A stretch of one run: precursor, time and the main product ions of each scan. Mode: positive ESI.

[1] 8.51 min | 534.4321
534.432 | 1.00 / 396.292 | 0.10 / 422.306 | 0.04 / 394.276 | 0.04 / 397.296 | 0.03 / 369.268 | 0.03 / 382.277 | 0.03 / 350.283 | 0.02 / 423.309 | 0.02 / 450.338 | 0.02 / 532.416 | 0.02 / 368.262 | 0.01 / 282.223 | 0.01 / 383.278 | 0.01 / 420.367 | 0.01 / 354.244 | 0.01 / 436.324 | 0.01 / 351.289 | 0.01

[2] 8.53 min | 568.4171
568.416 | 1.00 / 430.277 | 0.09 / 350.284 | 0.03 / 431.277 | 0.03 / 416.261 | 0.03 / 403.252 | 0.02 / 484.324 | 0.02 / 566.399 | 0.02 / 336.271 | 0.02 / 454.349 | 0.02 / 351.288 | 0.01 / 396.288 | 0.01 / 282.222 | 0.01 / 226.158 | 0.01 / 402.242 | 0.01 / 420.364 | 0.01 / 214.159 | 0.01 / 187.136 | 0.01

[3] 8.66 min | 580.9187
455.376 | 1.00 / 456.378 | 0.35 / 233.182 | 0.28 / 117.093 | 0.27

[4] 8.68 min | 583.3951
583.393 | 1.00 / 447.290 | 0.06 / 389.254 | 0.06 / 455.362 | 0.05 / 505.336 | 0.04 / 331.222 | 0.04 / 371.246 | 0.04

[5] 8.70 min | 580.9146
505.337 | 1.00 / 389.249 | 0.81 / 117.091 | 0.72 / 447.296 | 0.67 / 563.378 | 0.55

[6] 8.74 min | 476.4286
476.426 | 1.00 / 392.334 | 0.15 / 474.410 | 0.14 / 363.175 | 0.08 / 324.275 | 0.05 / 393.332 | 0.04

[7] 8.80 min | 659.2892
659.289 | 1.00 / 583.248 | 0.05 / 359.128 | 0.05

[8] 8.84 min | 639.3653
513.355 | 1.00 / 639.367 | 0.51 / 514.359 | 0.42 / 148.998 | 0.35 / 491.376 | 0.13 / 359.120 | 0.07 / 515.365 | 0.05 / 492.383 | 0.05 / 486.276 | 0.05 / 531.364 | 0.04

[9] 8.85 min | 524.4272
524.426 | 1.00 / 522.409 | 0.12 / 440.333 | 0.09 / 522.602 | 0.08 / 386.293 | 0.05

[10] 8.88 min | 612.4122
612.413 | 1.00 / 491.378 | 0.15 / 389.248 | 0.05 / 447.288 | 0.04

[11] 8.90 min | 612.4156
612.415 | 1.00 / 389.253 | 0.05 / 175.134 | 0.05 / 117.092 | 0.05 / 447.294 | 0.05 / 491.372 | 0.04 / 505.340 | 0.03

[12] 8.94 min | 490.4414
490.441 | 1.00 / 488.423 | 0.19 / 406.348 | 0.14 / 338.289 | 0.07 / 352.299 | 0.06 / 339.286 | 0.05 / 282.227 | 0.04

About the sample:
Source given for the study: food metagenome
Mass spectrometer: maXis
Method: dilution 1x
Material: lemon grass
Dataset: GFOP - subsets - Qemistree
Accession: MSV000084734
